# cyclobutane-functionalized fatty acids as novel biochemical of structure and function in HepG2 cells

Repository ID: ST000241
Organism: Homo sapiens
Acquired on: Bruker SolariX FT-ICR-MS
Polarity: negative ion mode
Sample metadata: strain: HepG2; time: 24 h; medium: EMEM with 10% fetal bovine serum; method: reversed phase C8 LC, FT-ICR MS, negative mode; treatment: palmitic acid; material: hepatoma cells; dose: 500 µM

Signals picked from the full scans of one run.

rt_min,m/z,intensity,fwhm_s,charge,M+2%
15.89,804.557,8.2e4,9,-,-
16.30,220.178,1.0e5,8,-,-
16.37,476.272,8.5e4,9,-,-
16.45,621.381,1.0e5,7,-,-
16.50,827.083,9.2e4,42,-,-
16.58,671.068,1.2e5,23,-,-
16.59,385.235,1.3e5,8,-,-
16.80,833.591,1.3e5,16,-,-
16.80,858.601,1.2e5,10,-,-
16.89,830.571,9.6e4,16,-,-
16.91,858.655,9.8e4,12,-,-
17.03,858.601,1.1e5,11,-,-
17.10,539.310,9.0e4,9,-,-
17.13,671.069,9.3e4,21,-,-
17.18,653.289,1.0e5,9,-,-
17.19,339.197,1.0e5,8,-,-
17.41,830.571,1.2e5,8,-,-
17.56,830.571,1.0e5,7,-,-
17.62,150.763,9.4e4,7,-,-
17.65,671.069,1.0e5,5,-,-
18.03,857.652,9.7e4,7,-,-
18.04,830.572,1.1e5,13,-,-
18.04,827.084,9.7e4,25,-,-
18.12,833.589,1.3e5,5,-,-
18.13,671.069,1.1e5,19,-,-
18.22,681.285,9.9e4,8,-,-
18.31,327.230,8.3e4,7,-,-
18.32,489.294,6.1e4,5,-,-
18.50,584.488,7.6e4,7,-,-
18.50,649.017,6.7e4,8,-,-
18.55,583.485,1.1e5,6,-,-
18.55,671.068,8.1e4,7,-,-
18.70,805.559,8.4e4,8,-,-
18.76,827.086,1.1e5,18,-,-
18.80,859.603,1.2e5,14,-,-
18.83,379.261,9.6e4,8,-,-
18.86,671.070,1.1e5,7,-,-
18.97,831.576,1.1e5,11,-,-
18.97,402.290,7.5e4,9,-,-
19.03,671.070,7.8e4,6,-,-
19.07,303.231,1.1e5,17,-,-
19.09,367.261,9.6e4,10,-,-
19.10,805.560,1.3e5,15,-,-
19.20,567.341,9.4e4,5,-,-
19.31,827.083,1.0e5,16,-,-
19.32,540.313,1.1e5,8,-,-
19.34,180.115,7.5e4,15,-,-
19.34,268.875,6.7e4,12,-,-
19.41,160.107,7.7e4,7,-,-
19.49,831.639,9.7e4,6,-,-
19.52,827.084,1.3e5,10,-,-
19.58,506.318,9.0e4,14,-,-
19.61,397.270,8.6e4,4,-,-
19.64,301.252,9.7e4,6,-,-
19.65,834.593,1.1e5,22,-,-
19.67,557.485,1.2e5,9,-,-
19.67,567.340,1.1e5,13,-,-
19.68,558.488,8.1e4,5,-,-
19.70,465.295,1.2e5,12,-,-
19.74,827.083,1.0e5,17,-,-
19.82,256.235,1.3e5,7,-,-
19.94,831.638,9.8e4,4,-,-
20.03,859.604,7.7e4,8,-,-
20.07,834.592,1.0e5,27,-,-
20.16,671.069,9.7e4,17,-,-
20.22,859.604,1.1e5,4,-,-
20.37,859.603,1.0e5,10,-,-
20.40,806.592,9.6e4,9,-,-
20.40,501.307,8.4e4,12,-,-
20.41,803.610,9.0e4,12,-,-
20.44,403.302,1.2e5,12,-,-
20.46,827.085,9.1e4,29,-,-
20.46,720.466,8.2e4,7,-,-
20.56,671.068,1.2e5,12,-,-
20.65,831.639,1.2e5,36,-,-
20.67,834.592,1.2e5,51,-,-
20.68,268.875,7.2e4,77,-,-
20.73,806.553,1.3e5,73,-,-
20.83,671.068,1.1e5,7,-,-
20.85,313.076,8.6e4,10,-,-
20.86,803.609,1.2e5,19,-,-
20.92,806.592,8.1e4,8,-,-
21.00,720.466,1.2e5,5,-,-
21.16,649.677,6.0e4,6,-,-
21.40,831.639,1.0e5,11,-,-
21.50,859.604,1.2e5,8,-,-
21.50,268.875,8.8e4,15,-,-
21.52,806.553,1.2e5,30,-,-
21.61,858.657,1.3e5,22,-,-
21.95,711.468,8.9e4,10,-,-
21.95,297.268,8.6e4,8,-,-
21.95,297.287,7.6e4,6,-,-
21.97,148.642,1.1e5,11,-,-
21.97,357.313,1.0e5,6,-,-
21.98,1085.855,1.1e5,9,-,-
22.00,627.546,6.7e4,5,-,-
22.01,827.084,1.1e5,12,-,-
22.01,655.591,7.4e4,9,-,-
22.08,865.481,7.7e4,5,-,-
22.13,732.158,1.2e5,6,-,-
22.16,387.093,1.2e5,10,-,-
22.16,313.076,1.0e5,12,-,-
22.17,568.353,7.9e4,13,-,-
22.19,832.641,6.4e4,5,-,-
22.31,858.601,1.2e5,9,-,-
22.37,806.553,1.2e5,14,-,-
22.41,791.467,1.1e5,10,-,-
22.55,806.553,9.1e4,16,-,-
22.58,843.497,1.3e5,7,-,-
22.65,746.538,7.5e4,6,-,-
22.73,717.456,1.3e5,6,-,-
22.90,769.484,1.3e5,9,-,-
22.96,831.574,8.3e4,10,-,-
23.07,671.069,8.7e4,17,-,-
23.23,859.669,7.8e4,10,-,-
23.25,387.093,1.1e5,8,-,-
23.32,746.537,1.2e5,31,-,-
23.41,808.579,1.2e5,30,-,-
23.50,671.069,1.1e5,31,-,-
23.52,850.540,1.1e5,4,-,-
23.56,678.294,7.3e4,4,-,-
23.58,722.482,1.2e5,25,-,-
23.59,750.504,8.2e4,9,-,-
23.62,719.519,7.9e4,8,-,-
23.67,857.652,8.5e4,11,-,-
23.71,772.505,1.1e5,13,-,-
23.71,428.770,8.4e4,8,-,-
23.74,658.433,1.1e5,11,-,-
23.80,827.085,1.0e5,10,-,-
23.81,668.254,1.0e5,13,-,-
23.83,277.851,1.1e5,13,-,-
23.84,851.542,1.1e5,11,-,-
23.89,258.186,7.3e4,30,-,-
23.93,858.601,8.4e4,15,-,-
23.98,722.480,8.1e4,9,-,-
24.07,774.529,1.1e5,8,-,-
24.11,721.487,1.2e5,8,-,-
24.14,297.278,1.2e5,22,-,-
24.14,862.521,1.0e5,5,-,-
24.17,313.076,7.8e4,4,-,-
24.19,734.537,1.1e5,14,-,-
24.19,981.100,8.8e4,9,-,-
24.19,292.418,8.2e4,5,-,-
24.20,627.443,1.2e5,21,-,-
24.20,239.058,1.1e5,7,-,-
24.22,786.490,1.1e5,4,-,-
24.29,244.170,1.1e5,17,-,-
24.32,429.778,6.2e4,7,-,-
24.34,1746.986,1.2e5,6,-,-
24.41,660.448,9.7e4,7,-,-
24.46,953.510,1.3e5,15,-,-
24.46,297.278,9.0e4,10,-,-
24.47,852.544,7.4e4,11,-,-
24.49,981.099,8.5e4,9,-,-
24.52,442.769,1.1e5,9,-,-
24.52,686.479,1.1e5,14,-,-
24.52,177.120,8.2e4,9,-,-
24.53,228.834,8.5e4,12,-,-
24.58,430.786,7.1e4,13,-,-
24.59,899.541,1.0e5,12,-,-
24.61,697.287,8.3e4,10,-,-
24.67,297.278,9.1e4,14,-,-
24.71,913.547,1.3e5,8,-,-
24.71,237.506,6.0e4,5,-,-
24.72,724.477,1.3e5,10,-,-
24.72,859.668,1.1e5,14,-,-
24.72,734.537,1.0e5,21,-,-
24.75,835.533,9.0e4,9,-,-
24.77,833.591,1.3e5,24,-,-
24.77,835.491,1.0e5,9,-,-
24.78,278.188,1.2e5,12,3,-
24.80,249.182,1.1e5,10,-,-
24.83,899.541,1.2e5,11,-,-
24.84,862.508,1.2e5,9,-,-
24.92,734.539,7.8e4,4,-,-
24.93,788.534,1.2e5,9,-,-
24.96,313.076,1.2e5,9,-,-
24.98,262.852,1.2e5,12,-,-
24.98,671.452,1.0e5,10,-,-
25.01,317.093,7.5e4,7,-,-
25.02,387.093,7.9e4,4,-,-
25.08,443.776,1.2e5,8,-,-
25.10,583.492,1.0e5,5,-,-
25.10,177.524,9.0e4,6,-,-
25.13,572.472,6.9e4,10,-,-
25.13,237.506,5.2e4,5,-,-
25.14,536.497,9.5e4,12,-,-
25.17,775.514,1.2e5,15,-,-
25.20,270.188,8.9e4,13,-,-
25.23,1576.978,1.2e5,6,-,-
25.23,866.552,1.2e5,6,-,-
25.25,807.480,1.2e5,14,-,-
25.25,739.448,9.7e4,6,-,-
25.29,147.709,1.3e5,13,-,-
25.31,1551.984,1.1e5,5,-,-
25.34,687.507,1.2e5,15,-,-
25.34,833.494,9.2e4,8,-,-
25.35,253.514,1.2e5,23,-,-
25.35,1546.012,1.0e5,8,-,-
25.35,746.497,1.0e5,8,-,-
25.37,382.257,1.2e5,13,-,-
25.38,585.464,1.3e5,16,-,-
25.38,854.560,9.0e4,6,-,-
25.40,1552.998,1.1e5,7,-,-
25.40,152.913,7.6e4,7,-,-
25.41,639.499,9.7e4,18,-,-
25.43,934.621,1.1e5,7,-,-
25.43,241.452,7.0e4,6,-,-
25.49,901.557,1.1e5,6,-,-
25.49,772.577,1.0e5,8,-,-
25.50,1579.000,1.2e5,7,-,-
25.52,1449.952,1.1e5,8,-,-
25.53,1497.000,1.3e5,17,-,-
25.53,344.253,1.1e5,14,-,-
25.53,748.497,1.1e5,7,-,-
25.53,344.242,7.1e4,6,-,-
25.55,715.460,1.2e5,8,-,-
25.55,262.187,9.5e4,18,-,-
25.56,1579.999,1.3e5,7,-,-
25.56,714.435,1.2e5,8,-,-
25.56,297.278,7.9e4,10,-,-
25.58,777.486,9.7e4,5,-,-
25.58,728.498,8.3e4,8,-,-
25.59,854.560,1.0e5,12,-,-
25.59,142.909,9.9e4,13,-,-
25.60,357.250,1.3e5,13,-,-
25.62,1498.010,1.0e5,12,-,-
25.65,1252.751,1.2e5,6,-,-
25.68,341.768,1.1e5,6,-,-
25.68,831.575,9.7e4,11,-,-
25.69,741.476,9.4e4,6,-,-
25.71,1443.025,1.2e5,9,1,-
25.72,370.258,7.9e4,5,-,-
25.74,1554.005,1.3e5,8,-,-
25.74,742.531,1.0e5,10,-,-
25.74,370.772,7.1e4,10,-,-
25.74,148.112,6.9e4,10,-,-
25.75,275.532,8.4e4,78,-,-
25.78,788.529,1.3e5,13,-,-
25.78,830.572,9.8e4,15,-,-
25.78,835.511,9.3e4,17,-,-
25.78,247.520,5.2e4,5,-,-
25.81,612.537,9.0e4,10,-,-
25.81,270.859,8.9e4,25,-,-
25.83,858.503,9.2e4,9,-,-
25.84,723.501,1.1e5,12,-,-
25.84,790.491,9.8e4,8,-,-
25.86,763.388,1.3e5,6,-,-
25.87,762.513,1.2e5,25,-,-
25.87,860.672,9.2e4,6,-,-
25.92,892.576,1.3e5,5,-,-
25.95,1030.673,1.3e5,10,-,-
25.96,748.570,1.0e5,17,-,-
25.98,812.545,1.0e5,4,-,-
25.99,854.560,1.1e5,16,-,-
25.99,204.843,6.2e4,4,-,-
26.02,1207.984,1.3e5,4,-,-
26.02,842.615,1.3e5,11,-,-
26.02,865.764,1.1e5,4,-,-
26.02,866.768,9.8e4,5,-,-
26.02,614.485,9.3e4,8,-,-
26.05,826.519,1.1e5,23,-,-
26.05,815.532,9.5e4,10,-,-
26.05,370.772,7.0e4,13,-,-
26.07,826.561,1.3e5,8,-,-
26.07,868.628,1.2e5,6,-,-
26.07,319.767,6.9e4,6,-,-
26.10,250.797,9.8e4,8,-,-
26.10,699.483,9.7e4,8,-,-
26.10,370.257,6.8e4,6,-,-
26.11,148.112,7.6e4,10,-,-
26.13,748.535,1.2e5,37,-,-
26.13,1483.994,1.2e5,11,-,-
26.13,667.530,1.0e5,13,-,-
26.16,1471.048,1.1e5,6,-,-
26.20,857.655,1.0e5,16,-,-
26.20,988.664,9.6e4,10,-,-
26.22,845.515,7.7e4,9,-,-
26.23,698.499,8.5e4,10,-,-
26.25,800.606,1.3e5,7,-,-
26.26,366.444,6.5e4,4,-,-
26.28,830.571,1.2e5,18,-,-
26.29,776.565,9.1e4,4,-,-
26.31,826.561,9.5e4,8,-,-
26.32,511.402,1.2e5,12,3,-
26.34,770.533,1.0e5,8,-,-
26.34,153.517,6.5e4,8,-,-
26.35,888.655,8.0e4,4,-,-
26.38,774.527,1.1e5,7,-,-
26.40,692.542,1.1e5,4,-,-
26.40,747.576,8.5e4,13,-,-
26.47,1479.045,1.3e5,9,1,-
26.50,987.691,1.0e5,9,-,-
26.52,790.533,1.3e5,23,-,-
26.53,344.258,1.2e5,7,3,-
26.53,1009.685,1.1e5,7,-,-
26.55,773.564,7.6e4,8,-,-
26.57,1489.027,1.1e5,11,-,-
26.57,335.585,9.3e4,7,-,-
26.60,371.265,1.3e5,18,-,-
26.60,765.509,1.2e5,9,-,-
26.60,717.469,8.6e4,5,-,-
26.62,671.069,1.2e5,11,-,-
26.62,486.726,8.6e4,11,3,-
26.63,358.258,1.3e5,17,-,-
26.63,148.515,1.1e5,18,-,-
26.63,143.312,8.8e4,13,-,-
26.65,716.558,1.2e5,9,-,-
26.65,805.516,1.1e5,13,-,-
26.65,716.454,1.1e5,11,-,-
26.66,742.470,1.1e5,12,-,-
26.66,833.587,8.7e4,8,-,-
26.66,716.441,8.6e4,8,-,-
26.66,371.767,6.7e4,9,-,-
26.68,260.141,8.5e4,4,-,-
26.69,743.574,8.4e4,8,-,-
26.71,765.510,1.1e5,5,-,-
26.74,813.528,8.5e4,6,-,-
26.74,673.468,7.9e4,5,-,-
26.75,808.577,8.0e4,9,-,-
26.77,845.515,1.1e5,26,-,-
26.80,1008.690,1.1e5,8,-,-
26.80,391.120,1.1e5,4,-,-
26.81,828.557,1.0e5,6,-,-
26.83,830.572,1.0e5,13,-,-
26.83,388.783,5.5e4,13,-,-
26.89,704.509,1.0e5,11,-,-
26.90,777.501,1.3e5,22,-,-
26.95,992.697,1.1e5,8,-,-
26.95,688.478,1.0e5,29,-,-
26.98,833.590,1.3e5,14,-,-
26.99,815.545,9.0e4,6,-,-
26.99,808.579,8.8e4,11,-,-
26.99,813.528,7.4e4,9,-,-
27.01,857.653,1.3e5,23,-,-
27.01,388.268,7.6e4,31,-,-
27.02,669.554,1.3e5,7,-,-
27.02,765.509,1.1e5,18,-,-
27.05,776.478,1.2e5,30,-,-
27.05,870.524,7.0e4,7,-,-
27.08,230.882,9.8e4,7,-,-
27.08,646.602,9.3e4,9,-,-
27.08,803.564,8.4e4,10,-,-
27.11,671.069,1.3e5,46,-,-
27.19,988.700,1.2e5,4,-,-
27.22,805.551,1.2e5,11,-,-
27.22,384.273,7.7e4,13,-,-
27.23,878.569,9.0e4,10,-,-
27.23,269.486,9.0e4,8,-,-
27.25,649.355,6.5e4,6,-,-
27.26,649.387,9.0e4,9,-,-
27.29,647.453,1.0e5,12,-,-
27.29,675.484,7.6e4,12,-,-
27.34,700.514,9.7e4,5,-,-
27.40,726.529,1.2e5,21,-,-
27.43,388.281,1.3e5,111,-,-
27.43,765.510,1.1e5,16,-,-
27.44,757.541,8.0e4,13,-,-
27.44,267.866,6.2e4,21,-,-
27.50,715.496,9.7e4,13,-,-
27.51,688.479,1.2e5,7,-,-
27.51,857.652,1.0e5,11,-,-
27.51,782.552,9.0e4,4,-,-
27.51,297.278,6.2e4,5,-,-
27.53,870.526,1.2e5,5,-,-
27.53,267.531,1.2e5,101,-,-
27.53,741.511,1.1e5,13,-,-
27.53,819.531,1.1e5,14,-,-
27.59,794.519,1.3e5,18,-,-
27.59,1028.794,1.0e5,13,-,-
27.62,776.478,1.0e5,8,-,-
27.63,812.524,8.6e4,15,-,-
27.65,776.575,1.0e5,8,-,-
27.71,1536.050,1.0e5,10,-,-
27.72,278.830,1.2e5,8,-,-
27.77,814.542,9.6e4,6,-,-
27.77,845.515,9.0e4,4,-,-
27.78,773.563,8.6e4,7,-,-
27.81,812.523,1.1e5,24,-,-
27.86,388.268,5.9e4,9,-,-
27.89,794.520,1.1e5,12,-,-
27.92,859.670,1.1e5,7,-,-
27.95,787.511,1.2e5,25,-,-
27.96,718.469,1.2e5,9,-,-
27.96,720.546,1.1e5,21,-,-
27.98,708.636,7.4e4,5,-,-
27.99,747.567,1.1e5,12,-,-
28.01,718.471,1.2e5,13,-,-
28.01,359.266,1.1e5,22,-,-
28.02,143.715,9.3e4,22,-,-
28.04,372.286,7.1e4,18,-,-
28.05,1422.048,1.2e5,6,-,-
28.07,829.559,1.1e5,19,-,-
28.07,744.491,7.4e4,9,-,-
28.08,718.575,1.3e5,22,-,-
28.08,671.068,1.3e5,15,-,-
28.08,1510.025,9.3e4,6,-,-
28.10,749.554,1.1e5,9,-,-
28.10,857.655,1.1e5,11,-,-
28.11,719.563,1.3e5,14,-,-
